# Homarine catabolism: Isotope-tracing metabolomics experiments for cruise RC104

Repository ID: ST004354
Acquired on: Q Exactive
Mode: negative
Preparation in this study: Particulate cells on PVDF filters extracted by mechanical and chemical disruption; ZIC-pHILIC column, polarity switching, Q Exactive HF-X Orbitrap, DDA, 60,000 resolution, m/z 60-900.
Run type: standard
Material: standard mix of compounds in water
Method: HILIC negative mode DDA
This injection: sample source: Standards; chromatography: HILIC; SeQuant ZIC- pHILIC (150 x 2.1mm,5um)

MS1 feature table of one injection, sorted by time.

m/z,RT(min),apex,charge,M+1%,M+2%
180.9573,9.34,5.5e4,-,-,-
211.2786,9.34,4.9e4,-,-,-
107.0238,9.34,3.3e4,-,-,-
107.0490,9.34,9.7e3,-,-,-
134.8651,9.36,1.7e4,-,-,-
136.8620,9.36,1.4e4,-,-,-
110.0236,9.36,1.1e4,-,-,-
96.9588,9.38,2.1e4,-,-,-
61.0078,9.40,1.8e4,-,-,-
61.0045,9.40,1.6e4,-,-,-
256.9465,9.42,2.5e4,-,-,-
174.9736,9.42,1.8e4,-,-,-
121.0283,9.44,3.8e4,-,-,-
325.1844,9.46,1.2e4,-,-,-
200.9532,9.46,1.2e4,-,-,-
292.1920,9.46,1.1e4,-,-,-
227.5462,9.48,4.0e4,-,-,-
212.3619,9.48,1.2e4,-,-,-
68.0129,9.50,6.4e4,-,-,-
65.0133,9.50,6.0e4,-,-,-
322.0643,9.50,4.8e4,-,-,-
65.9972,9.50,3.7e4,-,-,-
98.0235,9.50,3.7e4,-,-,-
149.0459,9.50,2.3e4,-,-,-
134.0712,9.50,2.2e4,-,-,-
173.9768,9.50,2.1e4,-,-,-
255.0885,9.50,1.7e4,-,-,-
165.0773,9.50,1.3e4,-,-,-
477.0666,9.55,2.0e4,-,-,-
304.0663,9.55,1.8e4,-,-,-
188.9537,9.55,1.2e4,-,-,-
131.0351,9.59,4.1e4,-,-,-
392.5740,9.59,2.1e4,-,-,-
206.1624,9.59,1.9e4,-,-,-
215.9932,9.59,1.6e4,-,-,-
121.0282,9.61,3.6e4,-,-,-
108.0554,9.61,2.4e4,-,-,-
157.0108,9.61,2.1e4,-,-,-
214.9332,9.61,1.3e4,-,-,-
135.0665,9.61,1.2e4,-,-,-
